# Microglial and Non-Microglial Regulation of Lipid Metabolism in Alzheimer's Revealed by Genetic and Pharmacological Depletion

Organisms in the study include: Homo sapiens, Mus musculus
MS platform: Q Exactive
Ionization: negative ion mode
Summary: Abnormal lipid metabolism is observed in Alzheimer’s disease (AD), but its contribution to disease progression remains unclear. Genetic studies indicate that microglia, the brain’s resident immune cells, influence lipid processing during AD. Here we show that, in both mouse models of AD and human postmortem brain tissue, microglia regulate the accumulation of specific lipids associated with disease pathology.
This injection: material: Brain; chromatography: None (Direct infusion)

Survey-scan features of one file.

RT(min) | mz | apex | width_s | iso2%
0.04 | 793.434 | 1.0e5 | 4 | -
0.04 | 886.504 | 1.0e5 | 6 | -
0.05 | 904.651 | 9.8e4 | 3 | -
0.06 | 584.948 | 9.3e4 | 4 | -
0.07 | 676.944 | 1.0e5 | 5 | -
0.15 | 767.934 | 9.0e4 | 4 | -
0.16 | 822.629 | 9.3e4 | 6 | -
0.18 | 806.496 | 1.0e5 | 4 | -
0.26 | 768.455 | 1.0e5 | 4 | -
0.26 | 501.963 | 9.6e4 | 5 | -
0.30 | 872.514 | 1.0e5 | 5 | -
0.32 | 884.444 | 9.1e4 | 3 | -
0.34 | 904.513 | 1.0e5 | 7 | -
0.37 | 632.445 | 9.1e4 | 2 | -
0.44 | 921.925 | 9.8e4 | 5 | -
0.47 | 509.373 | 9.4e4 | 4 | -
0.48 | 873.637 | 9.7e4 | 15 | -
0.49 | 844.481 | 9.4e4 | 7 | -
0.49 | 626.525 | 9.1e4 | 4 | -
0.49 | 875.488 | 8.5e4 | 5 | -
0.53 | 851.521 | 1.0e5 | 5 | -
0.54 | 794.504 | 1.0e5 | 4 | -
0.58 | 860.937 | 8.7e4 | 5 | -
0.61 | 952.927 | 9.9e4 | 7 | -
0.61 | 626.948 | 9.6e4 | 4 | -
0.61 | 629.373 | 8.4e4 | 8 | -
0.62 | 898.506 | 1.0e5 | 6 | -
0.62 | 819.571 | 9.8e4 | 3 | -
0.62 | 905.516 | 6.7e4 | 2 | -
0.63 | 658.431 | 8.9e4 | 3 | -
0.63 | 742.493 | 8.5e4 | 6 | -
0.63 | 504.954 | 8.1e4 | 4 | -
0.65 | 809.562 | 8.8e4 | 7 | -
0.66 | 822.629 | 8.4e4 | 4 | -
0.68 | 670.939 | 9.1e4 | 4 | -
0.69 | 805.471 | 9.5e4 | 7 | -
0.71 | 878.635 | 8.0e4 | 9 | -
0.72 | 851.523 | 9.4e4 | 6 | -
0.72 | 860.470 | 7.7e4 | 11 | -
0.73 | 876.932 | 1.0e5 | 12 | -
0.73 | 604.513 | 9.2e4 | 4 | -
0.73 | 672.877 | 8.8e4 | 7 | -
0.73 | 795.593 | 8.3e4 | 4 | -
0.74 | 621.353 | 9.4e4 | 6 | -
0.74 | 680.507 | 9.3e4 | 9 | -
0.75 | 500.252 | 9.6e4 | 4 | -
0.75 | 753.558 | 8.3e4 | 5 | -
0.76 | 566.951 | 1.0e5 | 10 | -
0.76 | 806.499 | 7.9e4 | 6 | -
0.77 | 913.460 | 7.6e4 | 5 | -
0.78 | 852.524 | 9.7e4 | 8 | -
0.78 | 873.593 | 8.5e4 | 10 | -
0.82 | 987.916 | 9.3e4 | 10 | -
0.83 | 632.445 | 7.8e4 | 6 | -
0.83 | 843.590 | 6.8e4 | 6 | -
0.84 | 654.556 | 9.3e4 | 7 | -
0.85 | 820.602 | 9.5e4 | 10 | -
0.85 | 750.480 | 8.4e4 | 3 | -
0.85 | 826.936 | 7.5e4 | 5 | -
0.85 | 830.624 | 9.3e4 | 4 | -
0.86 | 714.504 | 8.4e4 | 3 | -
0.87 | 504.954 | 8.5e4 | 3 | -
0.88 | 815.515 | 9.0e4 | 8 | -
0.90 | 867.663 | 9.3e4 | 6 | -
0.91 | 672.877 | 9.6e4 | 8 | -
0.92 | 819.487 | 9.3e4 | 10 | -
0.92 | 900.482 | 7.5e4 | 5 | -
0.94 | 861.545 | 9.8e4 | 9 | -
0.94 | 888.932 | 7.7e4 | 4 | -
0.95 | 830.624 | 8.2e4 | 6 | -
0.98 | 604.513 | 9.8e4 | 12 | -
0.98 | 621.353 | 7.3e4 | 3 | -
0.99 | 858.550 | 9.6e4 | 4 | -
0.99 | 662.535 | 9.8e4 | 13 | -
1.01 | 786.498 | 8.0e4 | 5 | -
1.02 | 772.581 | 9.7e4 | 9 | -
1.02 | 681.500 | 7.2e4 | 9 | -
1.03 | 780.408 | 1.0e5 | 10 | -
1.03 | 898.504 | 9.7e4 | 6 | -
1.04 | 932.492 | 6.6e4 | 4 | -
1.05 | 902.635 | 8.5e4 | 4 | -
1.05 | 746.555 | 1.0e5 | 6 | -
1.05 | 876.525 | 9.2e4 | 4 | -
1.05 | 680.571 | 7.5e4 | 5 | -
1.06 | 754.549 | 7.9e4 | 3 | -
1.06 | 916.507 | 7.4e4 | 4 | -
1.07 | 770.566 | 9.6e4 | 8 | -
1.07 | 501.279 | 7.9e4 | 3 | -
1.08 | 599.316 | 8.3e4 | 6 | -
1.10 | 823.540 | 1.0e5 | 5 | -
1.10 | 843.590 | 9.9e4 | 5 | -
1.10 | 849.593 | 9.9e4 | 14 | -
1.11 | 902.635 | 8.2e4 | 3 | -
1.12 | 819.487 | 9.7e4 | 5 | -
1.12 | 751.426 | 8.9e4 | 5 | -
1.12 | 604.513 | 7.9e4 | 4 | -
1.12 | 501.963 | 7.5e4 | 4 | -
1.14 | 987.916 | 7.6e4 | 4 | -
1.14 | 866.500 | 7.0e4 | 6 | -
1.15 | 504.954 | 9.7e4 | 3 | -
1.16 | 919.596 | 9.3e4 | 4 | -
1.16 | 776.939 | 8.5e4 | 5 | -
1.17 | 889.668 | 8.6e4 | 6 | -
1.18 | 861.545 | 9.1e4 | 4 | -
1.19 | 795.593 | 9.2e4 | 4 | -
1.20 | 820.602 | 9.6e4 | 3 | -
1.21 | 872.515 | 8.4e4 | 6 | -
1.21 | 715.564 | 8.2e4 | 5 | -
1.22 | 886.441 | 9.4e4 | 8 | -
1.22 | 862.551 | 8.0e4 | 10 | -
1.23 | 759.470 | 9.0e4 | 5 | -
1.24 | 852.524 | 9.0e4 | 6 | -
1.25 | 860.470 | 9.4e4 | 7 | -
1.25 | 910.934 | 9.1e4 | 5 | -
1.26 | 643.445 | 7.5e4 | 4 | -
1.27 | 849.593 | 8.9e4 | 4 | -
1.28 | 599.317 | 8.9e4 | 6 | -
1.30 | 604.513 | 9.6e4 | 5 | -
1.31 | 953.835 | 7.3e4 | 4 | -
1.32 | 628.379 | 1.0e5 | 7 | -
1.32 | 819.571 | 8.4e4 | 5 | -
1.33 | 955.927 | 9.3e4 | 12 | -
1.33 | 910.934 | 8.3e4 | 4 | -
1.34 | 560.451 | 1.0e5 | 4 | -
1.34 | 876.483 | 9.1e4 | 5 | -
1.34 | 747.432 | 8.9e4 | 9 | -
1.35 | 652.949 | 1.0e5 | 11 | -
1.35 | 820.639 | 9.1e4 | 5 | -
1.37 | 770.566 | 1.0e5 | 6 | -
1.39 | 947.581 | 9.2e4 | 5 | -
1.40 | 826.935 | 8.6e4 | 5 | -
1.40 | 795.593 | 9.7e4 | 15 | -
1.40 | 868.946 | 7.7e4 | 4 | -
1.44 | 726.942 | 9.9e4 | 7 | -
1.44 | 511.370 | 8.1e4 | 4 | -
1.46 | 537.265 | 9.9e4 | 9 | -
1.46 | 975.917 | 9.1e4 | 2 | -
1.46 | 654.556 | 8.7e4 | 6 | -
1.47 | 910.934 | 8.9e4 | 4 | -
1.48 | 886.442 | 9.3e4 | 6 | -
1.49 | 987.916 | 1.0e5 | 6 | -
1.50 | 802.493 | 7.8e4 | 5 | -
1.50 | 826.935 | 7.3e4 | 4 | -
1.51 | 753.559 | 8.6e4 | 10 | -
1.51 | 780.408 | 8.4e4 | 13 | -
1.52 | 810.597 | 1.0e5 | 17 | -
1.52 | 501.279 | 8.9e4 | 5 | -
1.52 | 776.495 | 7.4e4 | 4 | -
1.52 | 872.516 | 7.3e4 | 3 | -
1.53 | 747.432 | 9.8e4 | 3 | -
1.53 | 955.926 | 9.7e4 | 6 | -
1.53 | 878.517 | 9.3e4 | 4 | -
1.54 | 628.379 | 9.6e4 | 7 | -
1.55 | 890.680 | 1.0e5 | 12 | -
1.56 | 910.934 | 8.8e4 | 6 | -
1.56 | 868.946 | 8.6e4 | 6 | -
1.57 | 855.520 | 1.0e5 | 9 | -
1.57 | 652.949 | 8.5e4 | 4 | -
1.57 | 599.317 | 8.2e4 | 3 | -
1.58 | 953.835 | 1.0e5 | 14 | -
1.58 | 770.566 | 9.6e4 | 4 | -
1.58 | 873.593 | 8.4e4 | 8 | -
1.58 | 755.941 | 8.4e4 | 4 | -
1.58 | 686.950 | 8.0e4 | 3 | -
1.60 | 845.542 | 1.0e5 | 5 | -
1.60 | 805.471 | 9.6e4 | 6 | -
1.60 | 510.377 | 8.2e4 | 5 | -
1.60 | 821.932 | 7.7e4 | 7 | -
1.60 | 950.441 | 6.9e4 | 5 | -
1.60 | 916.506 | 9.2e4 | 11 | -
1.61 | 821.466 | 1.0e5 | 7 | -
1.61 | 888.932 | 9.2e4 | 14 | -
1.62 | 579.445 | 1.0e5 | 16 | -
1.62 | 872.516 | 1.0e5 | 8 | -
1.62 | 779.477 | 9.8e4 | 10 | -
1.64 | 810.596 | 9.5e4 | 4 | -
1.65 | 531.302 | 8.6e4 | 9 | -
1.65 | 759.469 | 8.5e4 | 6 | -
1.66 | 566.951 | 9.4e4 | 5 | -
1.67 | 809.587 | 8.4e4 | 4 | -
1.71 | 855.933 | 9.7e4 | 7 | -
1.71 | 780.407 | 9.6e4 | 4 | -
1.71 | 818.484 | 8.9e4 | 5 | -
1.73 | 501.279 | 8.5e4 | 10 | -
1.73 | 833.502 | 8.2e4 | 11 | -
1.73 | 643.444 | 8.2e4 | 8 | -
1.73 | 847.502 | 7.2e4 | 5 | -
1.74 | 919.596 | 7.4e4 | 8 | -
1.74 | 662.536 | 9.0e4 | 8 | -
1.74 | 868.946 | 8.8e4 | 6 | -
1.74 | 874.649 | 8.8e4 | 4 | -
1.74 | 577.260 | 7.7e4 | 10 | -
1.75 | 858.551 | 8.9e4 | 7 | -
1.75 | 820.539 | 8.7e4 | 4 | -
1.75 | 874.603 | 8.4e4 | 7 | -
1.76 | 923.608 | 1.0e5 | 28 | -
1.76 | 884.445 | 9.8e4 | 5 | -
1.76 | 590.497 | 8.3e4 | 10 | -
1.77 | 832.540 | 9.9e4 | 7 | -
1.78 | 534.952 | 9.8e4 | 8 | -
